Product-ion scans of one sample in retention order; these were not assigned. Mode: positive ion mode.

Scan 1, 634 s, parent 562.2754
81.9670  58 | 137.1329  56 | 158.9629  61 | 166.0582  54 | 187.1450  97 | 196.1297  54 | 230.1943  57 | 233.1654  76 |
244.1791  65 | 267.2062  55 | 294.9294  84 | 320.1603  55 | 362.9227  100 | 422.3279  58 | 493.3237  69 | 497.3698  57 |
547.3258  80 | 559.4226  64

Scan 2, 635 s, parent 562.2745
217.1137  28 | 226.9505  91 | 279.1669  75 | 294.9399  38 | 362.9226  77 | 427.2767  50 | 430.9103  100 | 441.3003  38 |
447.1188  28 | 493.3250  57 | 494.3362  35 | 496.3760  57 | 518.3574  37 | 547.3324  36 | 559.2449  53 | 559.3684  59 |
560.2409  49 | 560.4066  39

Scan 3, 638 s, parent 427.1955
125.0943  7 | 137.1350  7 | 146.0652  7 | 158.9594  11 | 163.0740  10 | 226.9496  100 | 228.1065  7 | 315.1594  7 |
359.1590  7 | 361.1339  7 | 362.9263  7 | 367.3429  7 | 386.3432  21 | 424.2308  7 | 424.4839  15 | 425.2604  9 |
425.3536  47 | 425.4862  8

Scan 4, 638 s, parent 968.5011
205.0854  6 | 219.2329  7 | 226.9527  6 | 327.2481  5 | 333.1635  5 | 442.3029  8 | 467.3352  6 | 488.3023  7 |
548.3319  17 | 549.3362  13 | 549.3751  8 | 550.3839  100 | 551.3854  37 | 552.3864  7 | 651.3091  6 | 692.1595  6 |
702.8550  6 | 770.8550  6

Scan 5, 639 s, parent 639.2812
181.1558  42 | 186.1117  44 | 220.1619  43 | 223.0959  66 | 228.8133  54 | 231.0279  44 | 242.1773  56 | 243.1258  46 |
331.1653  42 | 352.9152  42 | 366.2111  45 | 408.1685  53 | 414.2614  41 | 427.9521  46 | 569.3333  42 | 606.4613  45 |
637.4204  100 | 637.4513  84

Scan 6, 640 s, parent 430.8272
129.9958  4 | 158.9629  7 | 226.9510  100 | 227.9548  6 | 362.9256  8 | 415.2522  6 | 415.3615  5 | 428.2818  11 |
428.3363  6 | 428.4256  7 | 429.1579  5 | 429.3137  19

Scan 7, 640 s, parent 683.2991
146.1019  64 | 165.1138  85 | 173.0776  75 | 185.1284  74 | 207.1002  63 | 222.0388  63 | 227.9513  82 | 243.2137  75 |
265.1358  100 | 271.1342  71 | 320.8630  67 | 341.2217  70 | 383.3069  78 | 445.3249  71 | 615.4351  63 | 650.4490  67 |
680.4684  75 | 681.4080  67

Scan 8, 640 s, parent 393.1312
149.0217  100 | 149.0947  33 | 185.8222  39 | 199.0167  34 | 257.1455  36 | 263.1728  33 | 329.2468  33 | 347.2949  28 |
350.1747  36 | 353.1748  29 | 390.2606  29 | 391.1104  29 | 391.1852  29 | 391.2834  35 | 391.3221  29 | 391.3309  93

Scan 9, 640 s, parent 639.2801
133.9803  31 | 135.0025  37 | 151.0741  42 | 158.9667  35 | 179.0683  44 | 182.0522  32 | 229.1215  32 | 269.1817  32 |
332.2105  32 | 335.2021  32 | 348.1408  34 | 397.2693  36 | 431.9479  36 | 468.3401  33 | 537.3536  34 | 553.2725  38 |
569.3082  33 | 637.4354  100

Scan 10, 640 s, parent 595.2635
100.0445  62 | 159.0821  68 | 191.0721  68 | 226.9520  67 | 247.0769  67 | 269.1850  70 | 316.1931  64 | 320.8639  84 |
401.9431  62 | 409.2646  64 | 423.2333  58 | 439.2154  62 | 441.2927  100 | 525.2908  59 | 541.3647  64 | 550.3044  65 |
592.3824  74 | 593.4117  89

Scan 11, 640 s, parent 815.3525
90.9772  70 | 150.1291  100 | 200.9527  55 | 266.1412  63 | 269.8645  58 | 276.9381  51 | 280.1361  54 | 292.9584  68 |
333.2231  55 | 345.0661  65 | 355.1932  84 | 362.9261  51 | 365.8967  53 | 391.3426  63 | 399.2125  80 | 498.3198  61 |
501.3894  59 | 751.4964  65

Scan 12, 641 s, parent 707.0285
158.9634  60 | 223.0680  52 | 226.9485  45 | 286.0091  41 | 298.0888  45 | 355.0672  45 | 356.0701  62 | 371.0987  67 |
372.1021  94 | 373.0971  71 | 423.2899  43 | 442.2960  55 | 446.1270  87 | 447.1139  90 | 448.1155  67 | 703.4944  50 |
704.3898  43 | 705.4976  100

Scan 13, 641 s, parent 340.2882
88.0796  82 | 117.1141  84 | 135.0010  100 | 171.1430  93 | 215.9286  66 | 224.1337  68 | 284.2906  70 | 301.1335  66 |
340.2920  68

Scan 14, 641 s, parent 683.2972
166.0969  78 | 174.1076  74 | 211.0010  66 | 229.1452  66 | 235.1662  66 | 269.2074  78 | 299.0757  69 | 299.1617  68 |
329.3149  65 | 341.0153  100 | 431.0816  77 | 461.9536  75 | 501.3618  77 | 527.3763  73 | 578.3796  70 | 671.4933  77 |
681.4091  96 | 681.4521  99

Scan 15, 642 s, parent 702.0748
223.0634  43 | 226.9481  28 | 266.9964  25 | 281.0486  22 | 297.0823  18 | 299.0625  17 | 341.0128  17 | 355.0675  67 |
356.0676  36 | 359.0271  21 | 362.9196  16 | 371.1003  100 | 372.1018  40 | 429.0890  45 | 430.9133  20 | 445.1172  67 |
446.1233  17 | 447.1143  16

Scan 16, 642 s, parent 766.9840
133.0865  53 | 158.9621  75 | 221.0919  55 | 226.9505  89 | 295.1348  52 | 300.0744  69 | 317.2160  51 | 323.1513  55 |
341.2064  54 | 351.2098  76 | 375.0772  56 | 430.9121  100 | 551.2982  54 | 625.8539  56 | 634.8683  77 | 763.5375  62 |
764.5029  67 | 765.1498  59

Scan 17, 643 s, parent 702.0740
223.0616  30 | 266.9973  33 | 281.0487  41 | 282.0477  23 | 285.0074  23 | 297.0771  33 | 299.0620  28 | 341.0135  31 |
355.0649  52 | 356.0661  25 | 359.0238  22 | 371.0990  100 | 372.0970  45 | 373.1007  23 | 429.0856  37 | 430.9091  25 |
445.1162  59 | 446.1176  32

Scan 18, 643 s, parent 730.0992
149.0379  11 | 149.0962  10 | 226.9506  11 | 297.0783  13 | 309.2032  13 | 311.2570  11 | 313.2401  10 | 317.1897  13 |
357.0572  13 | 371.0977  22 | 430.9037  16 | 467.1064  11 | 467.1580  11 | 558.3964  10 | 685.4272  12 | 727.4530  100 |
728.1358  14 | 728.4614  42

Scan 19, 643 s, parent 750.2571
133.0873  8 | 147.0634  11 | 211.1561  8 | 226.9493  12 | 331.2444  8 | 380.2175  9 | 441.2883  20 | 455.2784  8 |
631.4233  11 | 653.3063  9 | 693.3426  11 | 694.3311  9 | 709.3761  100 | 710.3776  80 | 711.3785  83 | 712.3828  25 |
713.3718  9 | 746.8364  9

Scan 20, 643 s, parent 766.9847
178.1072  25 | 181.1287  29 | 208.2545  25 | 226.9459  80 | 297.0744  24 | 349.2087  27 | 355.0762  44 | 362.9240  31 |
400.9757  28 | 430.9085  68 | 441.2921  100 | 498.8954  31 | 566.8791  37 | 581.0966  31 | 628.3025  24 | 729.1671  24 |
763.4987  25 | 764.5107  30

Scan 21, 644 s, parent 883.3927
216.1099  11 | 219.1775  11 | 228.0771  13 | 259.0567  12 | 325.1933  13 | 419.3159  12 | 428.2415  12 | 441.2950  44 |
442.2973  26 | 445.2589  13 | 461.3369  100 | 462.3403  33 | 465.3593  12 | 466.5340  14 | 549.2490  14 | 864.5208  12 |
879.6408  13 | 881.5385  52

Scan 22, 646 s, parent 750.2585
136.1053  6 | 226.9529  9 | 231.0955  6 | 265.9631  7 | 273.1497  6 | 352.9019  5 | 637.4922  5 | 653.3112  8 |
688.9468  6 | 693.3752  7 | 709.3795  100 | 709.4824  6 | 710.3848  46 | 711.3801  75 | 712.3869  23 | 713.3964  7 |
747.5167  9 | 748.5247  8

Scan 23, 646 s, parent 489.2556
147.0390  59 | 199.0756  67 | 243.2137  46 | 255.1233  55 | 280.2293  76 | 337.1284  47 | 344.9996  49 | 356.2328  51 |
427.2587  51 | 441.3615  47 | 459.2939  54 | 471.7914  53 | 474.2625  56 | 486.3701  48 | 486.5042  67 | 486.8071  60 |
487.2694  58 | 487.3600  100

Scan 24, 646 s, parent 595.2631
150.1218  71 | 153.0912  80 | 173.0748  71 | 241.1916  70 | 254.8914  68 | 262.2665  71 | 287.1432  80 | 302.0428  85 |
337.2416  71 | 441.2885  80 | 525.2894  100 | 548.4948  88 | 550.3762  100 | 551.3939  71 | 564.3450  83 | 573.4001  79 |
593.3612  71 | 593.4540  73

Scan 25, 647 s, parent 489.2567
149.1256  45 | 196.9688  46 | 210.1111  49 | 235.1595  45 | 259.1649  49 | 278.2663  44 | 325.1996  48 | 339.2748  42 |
415.3210  44 | 449.3325  77 | 465.3304  42 | 471.8195  48 | 485.3309  45 | 485.3966  55 | 486.3396  60 | 487.3157  100 |
487.3723  73 | 487.5064  50

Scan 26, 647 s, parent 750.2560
171.1191  5 | 259.1553  4 | 362.1821  4 | 463.3288  5 | 521.2285  5 | 651.0704  4 | 653.3063  6 | 693.3410  8 |
694.3406  5 | 709.3754  100 | 710.3788  45 | 710.4658  4 | 711.3738  54 | 712.3872  24 | 713.3802  8 | 713.4332  5 |
746.8520  5 | 747.5134  7

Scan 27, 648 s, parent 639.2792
205.0797  66 | 211.0900  66 | 217.0888  91 | 219.0974  73 | 224.1296  66 | 229.1137  62 | 251.1207  81 | 259.1617  73 |
420.8809  69 | 441.2930  100 | 469.2815  65 | 539.3364  73 | 546.8950  73 | 557.2742  74 | 559.2723  65 | 570.3083  100 |
595.3889  73 | 634.9147  68

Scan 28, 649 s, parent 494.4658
108.0909  18 | 145.0974  31 | 149.1375  19 | 158.9582  21 | 226.9494  60 | 242.2830  24 | 265.2119  25 | 270.3174  20 |
343.3032  21 | 415.3144  21 | 422.3417  22 | 448.3161  100 | 449.3195  58 | 455.3113  33 | 476.3492  22 | 491.8219  20 |
492.2914  28 | 492.8042  21

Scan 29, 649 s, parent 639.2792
134.9971  55 | 161.1356  66 | 173.1525  57 | 213.1066  78 | 218.1379  58 | 221.1106  60 | 234.1593  53 | 272.1985  57 |
284.8398  64 | 289.0903  65 | 389.2096  56 | 451.3386  53 | 571.3734  59 | 603.3821  57 | 629.4454  100 | 636.3735  68 |
636.4567  58 | 637.4321  90

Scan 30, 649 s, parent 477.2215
121.1005  30 | 129.0801  27 | 171.0563  27 | 173.1289  29 | 215.1068  27 | 232.9035  27 | 239.1399  28 | 256.2991  52 |
272.9409  34 | 287.1617  29 | 425.3457  29 | 436.3234  45 | 441.2915  100 | 453.3344  29 | 457.2379  26 | 459.2637  30 |
461.2932  26 | 475.3622  52

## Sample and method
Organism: Cyanobacteria
Instrument: maXis
Preparation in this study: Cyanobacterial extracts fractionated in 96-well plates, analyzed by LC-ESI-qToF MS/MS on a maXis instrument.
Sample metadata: method: LC-ESI-qToF MS/MS, maXis
Dataset: Cyanobacteria
